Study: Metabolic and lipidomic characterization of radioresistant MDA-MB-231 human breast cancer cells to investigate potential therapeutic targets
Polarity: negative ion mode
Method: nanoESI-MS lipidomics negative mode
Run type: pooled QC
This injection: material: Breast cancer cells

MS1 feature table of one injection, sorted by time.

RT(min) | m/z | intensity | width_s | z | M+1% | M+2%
1.74 | 634.1 | 3.2e3 | 18 | - | - | -
1.74 | 624.2 | 3.2e3 | 14 | - | - | -
1.74 | 746.5 | 3.0e3 | 4 | - | - | -
1.74 | 810.6 | 2.9e3 | 1 | - | - | -
1.74 | 582.3 | 6.8e3 | 5 | - | - | -
1.74 | 761.6 | 4.8e3 | 1 | - | - | -
1.74 | 833.6 | 4.5e3 | 22 | - | - | -
1.74 | 806.2 | 4.5e3 | 7 | - | - | -
1.74 | 618.3 | 3.0e3 | 4 | - | - | -
1.74 | 887.6 | 7.1e3 | 4 | - | - | -
1.74 | 568.3 | 6.3e3 | 2 | - | - | -
1.74 | 835.6 | 5.4e3 | 5 | 1 | 77 | -
1.74 | 889.6 | 3.1e3 | 4 | 1 | 66 | -
1.74 | 791.4 | 2.9e3 | 3 | - | - | -
1.74 | 1040.9 | 2.8e3 | 4 | - | - | -
1.74 | 539.3 | 6.6e3 | 1 | - | - | -
1.74 | 863.6 | 4.9e3 | 6 | 1 | 87 | -
1.74 | 747.3 | 4.7e3 | 2 | - | - | -
1.74 | 538.7 | 4.6e3 | 2 | - | - | -
1.74 | 776.7 | 4.3e3 | 3 | - | - | -
1.74 | 766.4 | 3.5e3 | 12 | - | - | -
1.74 | 791.4 | 3.1e3 | 4 | - | - | -
1.74 | 792.6 | 2.8e3 | 4 | 1 | 63 | -
1.75 | 534.4 | 6.5e3 | 3 | - | - | -
1.75 | 595.2 | 6.0e3 | 4 | - | - | -
1.75 | 569.1 | 4.8e3 | 5 | - | - | -
1.75 | 864.6 | 4.0e3 | 2 | 1 | 82 | -
1.75 | 626.2 | 4.0e3 | 8 | - | - | -
1.75 | 592.6 | 3.4e3 | 2 | - | - | -
1.75 | 610.8 | 7.3e3 | 8 | - | - | -
1.75 | 790.3 | 5.1e3 | 4 | - | - | -
1.75 | 577.4 | 4.5e3 | 5 | - | - | -
1.75 | 818.8 | 3.6e3 | 3 | - | - | -
1.75 | 748.2 | 3.2e3 | 2 | - | - | -
1.75 | 635.1 | 2.9e3 | 5 | - | - | -
1.75 | 622.0 | 2.8e3 | 8 | - | - | -
1.75 | 590.2 | 5.2e3 | 4 | - | - | -
1.75 | 757.9 | 4.9e3 | 2 | - | - | -
1.75 | 819.7 | 4.6e3 | 3 | - | - | -
1.75 | 551.8 | 3.3e3 | 3 | - | - | -
1.75 | 600.3 | 3.1e3 | 2 | - | - | -
1.75 | 764.5 | 3.1e3 | 4 | 1 | 65 | -
1.75 | 772.5 | 2.8e3 | 5 | - | - | -
1.76 | 596.1 | 6.5e3 | 5 | - | - | -
1.76 | 806.8 | 5.5e3 | 9 | - | - | -
1.76 | 550.1 | 4.9e3 | 7 | - | - | -
1.76 | 816.5 | 3.3e3 | 5 | - | - | -
1.76 | 591.5 | 3.1e3 | 4 | - | - | -
1.76 | 862.5 | 3.0e3 | 1 | - | - | -
1.76 | 607.0 | 6.8e3 | 13 | - | - | -
1.76 | 885.2 | 6.0e3 | 1 | - | - | -
1.76 | 582.1 | 4.4e3 | 2 | - | - | -
1.76 | 749.6 | 3.5e3 | 7 | - | - | -
1.76 | 596.6 | 5.8e3 | 3 | - | - | -
1.76 | 863.6 | 5.6e3 | 5 | - | - | -
1.76 | 834.3 | 4.0e3 | 3 | - | - | -
1.76 | 508.7 | 3.9e3 | 3 | - | - | -
1.76 | 618.0 | 3.5e3 | 5 | - | - | -
1.76 | 588.8 | 3.2e3 | 1 | - | - | -
1.76 | 887.7 | 6.9e3 | 3 | 1 | 52 | 30
1.76 | 610.6 | 6.9e3 | 3 | - | - | -
1.76 | 556.8 | 5.7e3 | 5 | - | - | -
1.76 | 592.2 | 5.0e3 | 3 | - | - | -
1.76 | 819.4 | 4.9e3 | 5 | - | - | -
1.76 | 581.5 | 3.9e3 | 3 | - | - | -
1.76 | 1062.9 | 3.7e3 | 8 | 1 | 77 | -
1.76 | 1043.2 | 3.2e3 | 3 | - | - | -
1.76 | 568.9 | 2.9e3 | 4 | - | - | -
1.76 | 804.5 | 3.3e3 | 10 | - | - | -
1.77 | 789.2 | 6.5e3 | 4 | - | - | -
1.77 | 810.2 | 4.0e3 | 9 | - | - | -
1.77 | 831.8 | 3.1e3 | 5 | - | - | -
1.77 | 742.6 | 2.9e3 | 4 | - | - | -
1.77 | 757.9 | 4.6e3 | 4 | - | - | -
1.77 | 589.1 | 4.2e3 | 13 | - | - | -
1.77 | 614.4 | 4.2e3 | 2 | - | - | -
1.77 | 540.4 | 3.3e3 | 3 | - | - | -
1.77 | 637.2 | 3.0e3 | 12 | - | - | -
1.77 | 718.6 | 5.3e3 | 5 | - | - | -
1.77 | 616.9 | 4.0e3 | 8 | - | - | -
1.77 | 1070.1 | 3.1e3 | 2 | - | - | -
1.77 | 1014.1 | 3.0e3 | 3 | - | - | -
1.77 | 721.5 | 3.0e3 | 7 | - | - | -
1.77 | 557.7 | 2.8e3 | 4 | - | - | -
1.77 | 791.4 | 2.8e3 | 6 | - | - | -
1.77 | 808.4 | 7.0e3 | 9 | - | - | -
1.77 | 559.9 | 5.2e3 | 6 | - | - | -
1.77 | 617.1 | 4.2e3 | 4 | - | - | -
1.77 | 812.3 | 3.8e3 | 1 | - | - | -
1.77 | 883.5 | 3.8e3 | 5 | - | - | -
1.77 | 776.5 | 3.6e3 | 2 | - | - | -
1.77 | 774.1 | 3.0e3 | 4 | - | - | -
1.78 | 614.0 | 4.6e3 | 16 | - | - | -
1.78 | 758.5 | 3.7e3 | 1 | - | - | -
1.78 | 608.8 | 7.0e3 | 7 | - | - | -
1.78 | 818.4 | 6.7e3 | 11 | - | - | -
1.78 | 886.6 | 6.3e3 | 7 | - | - | -
1.78 | 831.5 | 4.7e3 | 5 | - | - | -
1.78 | 597.8 | 3.4e3 | 2 | - | - | -
1.78 | 1014.4 | 3.2e3 | 9 | - | - | -
